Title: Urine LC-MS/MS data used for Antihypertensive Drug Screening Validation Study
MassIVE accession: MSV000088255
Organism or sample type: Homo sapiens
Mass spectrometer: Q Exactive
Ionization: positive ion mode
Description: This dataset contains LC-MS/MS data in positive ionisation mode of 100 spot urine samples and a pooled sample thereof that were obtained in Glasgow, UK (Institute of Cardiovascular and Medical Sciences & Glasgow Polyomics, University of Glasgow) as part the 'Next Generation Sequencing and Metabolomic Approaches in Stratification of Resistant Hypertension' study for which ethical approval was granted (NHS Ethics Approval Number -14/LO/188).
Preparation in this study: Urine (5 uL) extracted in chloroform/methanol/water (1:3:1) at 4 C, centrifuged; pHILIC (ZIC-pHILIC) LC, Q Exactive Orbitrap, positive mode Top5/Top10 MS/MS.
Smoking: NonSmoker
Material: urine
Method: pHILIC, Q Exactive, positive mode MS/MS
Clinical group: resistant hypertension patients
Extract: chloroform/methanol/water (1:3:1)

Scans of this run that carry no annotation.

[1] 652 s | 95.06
53.913 2
53.998 100
54.034 71
68.050 15
95.060 85

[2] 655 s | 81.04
53.998 30
54.034 100

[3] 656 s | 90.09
56.050 1
57.057 3
70.065 10
72.081 100
90.091 51

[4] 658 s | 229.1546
58.065 9
59.073 1
60.081 5
68.050 2
70.065 67
96.081 5
98.059 1
114.056 4
114.091 2
124.075 1
132.065 1
142.087 26
229.153 100

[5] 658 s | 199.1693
53.002 8
55.054 16
57.070 1
59.027 1
69.070 100
71.049 1
74.096 1
83.085 3
89.899 1
111.116 60
135.008 3

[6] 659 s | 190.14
60.081 26
81.034 8
85.065 13
116.071 7
130.025 7
142.087 7
144.139 14
190.143 100

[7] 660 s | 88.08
53.039 3
57.931 3
66.023 3
70.065 100

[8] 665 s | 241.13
68.050 4
83.061 19
95.060 4
96.068 4
97.076 4
109.076 19
124.087 100
125.108 4
136.087 7
170.092 28
178.097 10
195.123 3
224.102 34
241.128 10

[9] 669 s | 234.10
55.018 2
62.929 39
112.073 1
144.992 8
151.862 1
169.872 5
187.883 100
192.888 1
197.879 1
198.077 9
210.900 54
210.920 2
216.086 2
217.108 4

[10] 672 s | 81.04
53.998 29
54.034 100
56.076 3

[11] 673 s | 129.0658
55.055 2
56.050 2
59.061 7
69.029 2
69.033 2
69.070 2
70.065 2
83.061 100
84.081 14
88.039 3
88.075 3
100.039 8
101.071 4
129.065 43

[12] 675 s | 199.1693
53.003 7
55.055 16
67.054 2
69.070 100
71.049 2
83.086 2
106.043 1
110.071 2
111.117 50
158.155 1

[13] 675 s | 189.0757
55.055 25
66.034 16
69.033 48
79.054 6
83.049 21
84.044 3
86.060 3
107.050 8
107.060 28
111.044 26
129.054 100
135.044 9
148.087 17
171.065 3

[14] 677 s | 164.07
60.081 12
73.010 10
77.008 2
82.014 9
85.029 3
87.033 2
100.024 100
102.092 4
105.044 12
118.035 62
119.016 33
123.040 16
141.051 10
147.048 17

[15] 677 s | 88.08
50.917 4
58.065 3
70.065 100

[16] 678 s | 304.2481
53.003 6
55.055 12
69.070 75
71.049 1
83.086 3
89.060 1
111.116 100
199.168 13

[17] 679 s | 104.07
57.034 32
58.066 100
68.919 6
86.060 30
104.070 58

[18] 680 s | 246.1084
71.060 5
84.986 3
87.056 3
90.055 21
120.019 4
126.067 4
132.077 28
140.082 3
186.089 8
246.108 100

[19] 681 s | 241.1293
77.966 7
80.882 7
83.061 16
95.060 11
109.076 32
115.003 7
124.087 100
125.106 11
126.102 7
170.093 31
171.111 9
178.097 9
224.102 35
241.128 34

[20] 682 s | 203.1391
56.050 5
67.055 8
70.065 11
84.081 100
85.064 4
98.096 59
116.107 1
126.090 1
130.087 14
143.119 22
161.128 10
167.117 1
172.096 1
203.138 70

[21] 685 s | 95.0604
53.998 100
54.034 54
62.987 2
68.050 16
95.060 83

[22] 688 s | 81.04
53.998 34
54.034 100

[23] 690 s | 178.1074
58.065 12
59.073 7
60.081 14
73.028 8
89.915 1
101.024 1
102.091 21
114.928 1
119.034 10
132.101 4
161.004 1
178.108 100

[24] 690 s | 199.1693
53.002 10
55.054 15
69.070 100
71.049 2
83.085 2
111.116 67
158.155 2

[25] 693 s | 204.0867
55.018 21
56.050 10
68.050 7
70.065 16
84.044 11
96.044 7
98.060 88
116.071 12
126.055 11
136.950 11
138.056 10
144.065 100
162.077 8
186.076 6

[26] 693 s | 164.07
58.998 2
70.081 2
82.014 8
100.024 100
103.960 2
118.035 82
123.040 17
134.114 2
141.051 9

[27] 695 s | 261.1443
58.066 23
60.081 3
84.082 3
98.059 3
100.075 5
118.086 4
215.140 48
261.144 100

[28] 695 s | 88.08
60.081 6
69.878 3
70.065 100
82.022 3

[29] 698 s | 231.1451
56.050 6
60.045 5
67.054 8
82.065 4
84.081 92
86.096 7
109.076 9
126.102 12
127.086 21
129.102 6
130.087 8
144.113 9
214.120 8
231.147 100

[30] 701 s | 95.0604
53.998 100
54.034 69
58.022 3
68.050 13
95.060 80

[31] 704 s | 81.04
53.998 29
54.034 100

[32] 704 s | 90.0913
57.057 1
70.065 11
72.081 100
73.084 1
90.091 52

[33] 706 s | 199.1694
53.003 11
55.055 14
57.070 1
67.054 2
69.070 100
71.049 2
83.086 2
83.987 1
111.117 73
158.153 2
171.088 2
182.838 2
191.974 2

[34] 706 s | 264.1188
59.846 2
87.598 2
90.055 45
132.076 100
137.666 2
264.119 49

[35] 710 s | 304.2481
53.002 5
55.054 11
57.070 1
67.054 2
69.070 84
71.049 1
83.085 3
111.116 100
199.168 12

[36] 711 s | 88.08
60.081 4
70.065 100

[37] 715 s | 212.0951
53.002 2
58.065 16
59.050 3
70.065 1
72.081 12
88.076 4
90.091 8
123.011 12
141.021 1
168.068 4
212.096 100

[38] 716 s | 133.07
58.914 1
58.996 1
64.927 12
73.011 7
88.021 4
88.059 7
90.055 58
91.058 100
91.938 2
92.003 1
105.000 13
109.949 11
115.069 2
123.965 2

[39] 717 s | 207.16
55.055 8
57.070 40
58.983 4
66.033 6
89.060 100
98.939 5
101.095 21
107.070 6
124.087 11
133.086 11
151.096 8
165.113 13

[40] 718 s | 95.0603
53.998 100
54.034 55
68.030 3
68.050 19
95.060 95

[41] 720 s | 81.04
53.001 3
53.998 27
54.034 100
73.032 3

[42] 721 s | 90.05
57.057 3
70.065 11
72.081 100
73.084 3

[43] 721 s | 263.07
87.055 1
90.055 34
132.077 100
263.072 10

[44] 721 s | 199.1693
53.002 8
55.054 15
57.070 1
69.070 100
70.065 1
83.085 3
100.075 2
111.116 73
158.155 2

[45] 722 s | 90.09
57.057 3
70.065 10
72.080 100
73.084 2
90.091 52

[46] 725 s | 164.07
82.014 3
100.024 100
118.035 67
123.040 18
141.051 9

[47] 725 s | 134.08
72.081 2
87.056 1
89.060 2
90.055 2
91.058 16
92.059 100
112.878 1
114.067 1
116.070 1
117.055 2
134.082 76

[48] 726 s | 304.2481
53.003 5
55.055 11
69.070 74
71.049 3
83.086 2
111.116 100
199.168 11

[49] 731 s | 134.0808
72.081 3
76.062 2
90.055 2
91.058 15
92.059 100
134.081 80

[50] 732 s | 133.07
85.122 1
88.059 4
88.077 1
90.055 49
91.058 100
115.069 2

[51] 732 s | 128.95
56.050 12
83.061 100

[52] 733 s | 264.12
73.028 3
73.032 3
77.106 3
90.055 48
91.058 12
110.899 3
119.892 3
132.076 100
133.081 33
158.089 3
248.235 3
264.119 45

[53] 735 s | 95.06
53.998 100
54.034 56
68.050 14
95.060 66

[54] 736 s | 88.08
50.076 3
63.079 3
70.065 100

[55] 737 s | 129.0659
56.050 12
83.060 100
129.066 20

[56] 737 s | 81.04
53.998 30
54.034 100

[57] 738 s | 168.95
62.982 7
100.075 10
123.055 34
128.953 100
151.048 9
152.032 6

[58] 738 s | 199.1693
53.003 8
55.055 14
57.070 1
67.991 1
69.070 100
74.096 3
83.086 3
111.116 63
155.168 2
158.155 3

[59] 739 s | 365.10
51.929 2
55.981 2
185.043 32
203.053 45
263.061 2
265.104 2
365.104 100

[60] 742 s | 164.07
70.077 2
82.014 3
100.024 100
118.035 66
123.041 14
141.051 8
161.904 2
